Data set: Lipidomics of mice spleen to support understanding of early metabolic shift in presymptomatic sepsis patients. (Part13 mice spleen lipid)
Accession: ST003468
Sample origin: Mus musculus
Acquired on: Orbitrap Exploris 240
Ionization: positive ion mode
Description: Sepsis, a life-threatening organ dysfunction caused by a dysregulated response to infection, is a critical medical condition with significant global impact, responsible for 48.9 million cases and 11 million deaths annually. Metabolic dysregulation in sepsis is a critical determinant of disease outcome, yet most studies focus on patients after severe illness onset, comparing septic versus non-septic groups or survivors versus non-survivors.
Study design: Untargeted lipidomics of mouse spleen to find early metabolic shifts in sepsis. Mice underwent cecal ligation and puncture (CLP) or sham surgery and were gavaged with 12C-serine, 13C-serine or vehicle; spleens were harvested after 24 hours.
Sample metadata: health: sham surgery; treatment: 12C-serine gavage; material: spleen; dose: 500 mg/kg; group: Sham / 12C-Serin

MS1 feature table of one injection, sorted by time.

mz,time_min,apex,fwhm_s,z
721.579,16.23,3.7e5,23,-
813.694,16.23,2.8e5,6,-
1100.312,16.26,1.1e6,3,2
705.583,16.26,3.2e5,9,1
226.951,16.26,2.9e5,12,-
936.289,16.26,2.3e5,3,2
839.710,16.27,7.0e5,5,1
891.820,16.27,3.8e5,7,-
855.684,16.27,3.5e5,5,1
860.770,16.28,2.3e6,5,1
865.726,16.28,1.2e6,4,1
881.700,16.28,6.1e5,4,1
371.240,16.28,2.6e5,12,-
891.742,16.30,7.6e5,5,1
1006.879,16.30,2.1e5,5,1
955.773,16.30,2.0e5,5,1
886.786,16.31,1.6e6,5,1
907.716,16.31,4.2e5,5,1
951.820,16.31,3.2e5,9,-
912.801,16.32,4.0e5,5,1
931.761,16.32,3.0e5,9,1
945.726,16.33,4.8e5,16,-
1137.822,16.37,1.9e6,4,2
833.747,16.37,8.5e5,4,-
870.835,16.37,6.6e5,5,-
902.743,16.37,3.1e5,3,-
843.814,16.37,2.3e5,3,-
884.855,16.38,1.4e6,4,-
856.818,16.38,9.6e5,4,-
1137.321,16.38,8.2e5,4,-
899.875,16.38,5.1e5,4,1
913.892,16.38,4.8e5,3,-
950.817,16.38,4.8e5,9,-
801.693,16.38,4.7e5,4,1
843.684,16.39,1.6e6,4,1
855.813,16.39,1.1e6,4,-
973.797,16.39,9.9e5,3,2
708.512,16.39,2.3e5,12,-
570.547,16.39,2.3e5,3,-
796.739,16.40,2.3e6,5,1
838.784,16.40,3.9e5,3,-
242.121,16.40,3.1e5,127,-
556.442,16.40,2.8e5,15,-
710.395,16.41,3.0e5,11,-
614.484,16.41,2.7e5,26,-
396.332,16.41,2.4e5,11,-
300.145,16.42,8.0e5,138,-
964.717,16.42,7.7e5,4,1
889.800,16.42,7.2e5,4,-
938.703,16.42,6.5e5,3,1
575.503,16.42,4.5e5,4,-
227.452,16.42,3.6e5,3,-
388.254,16.42,3.2e5,11,-
338.342,16.42,2.4e5,8,-
888.803,16.43,5.6e5,4,-
218.699,16.43,4.4e5,3,-
937.700,16.43,3.5e5,4,-
672.411,16.43,2.2e5,11,-
203.086,16.44,1.2e6,5,-
915.815,16.44,9.7e5,4,-
700.597,16.44,6.0e5,5,-
970.877,16.44,5.0e5,5,-
757.692,16.44,4.7e5,3,-
468.390,16.45,3.9e5,30,-
982.880,16.47,1.4e6,5,1
968.863,16.47,7.7e5,5,-
1174.332,16.47,7.6e5,3,2
484.385,16.47,2.9e5,9,-
931.774,16.48,9.6e5,3,1
947.738,16.48,7.7e5,7,1
954.846,16.48,7.2e5,3,-
759.232,16.48,2.3e5,3,3
1010.808,16.51,3.7e5,3,2
836.770,16.54,8.7e5,5,1
810.755,16.54,6.7e5,8,-
841.726,16.54,4.3e5,5,1
815.710,16.54,3.1e5,7,1
867.821,16.54,2.7e5,7,-
705.583,16.54,2.5e5,13,-
857.700,16.54,2.1e5,4,1
862.786,16.55,1.5e6,5,1
867.742,16.55,7.6e5,5,1
883.716,16.57,4.2e5,5,1
888.802,16.58,1.6e6,5,1
1211.840,16.58,8.4e5,3,2
893.757,16.58,7.8e5,5,1
914.817,16.58,5.0e5,5,1
909.731,16.58,4.4e5,5,1
1211.340,16.58,3.1e5,3,-
919.773,16.58,2.2e5,5,1
992.743,16.68,2.7e5,7,1
1248.349,16.68,2.6e5,3,2
940.717,16.68,2.5e5,4,-
755.220,16.68,2.3e5,3,-
880.830,16.69,2.0e6,5,1
866.818,16.69,5.7e5,5,1
917.829,16.69,4.0e5,6,-
570.458,16.69,3.6e5,10,-
720.873,16.69,2.9e5,5,-
966.733,16.69,2.5e5,4,-
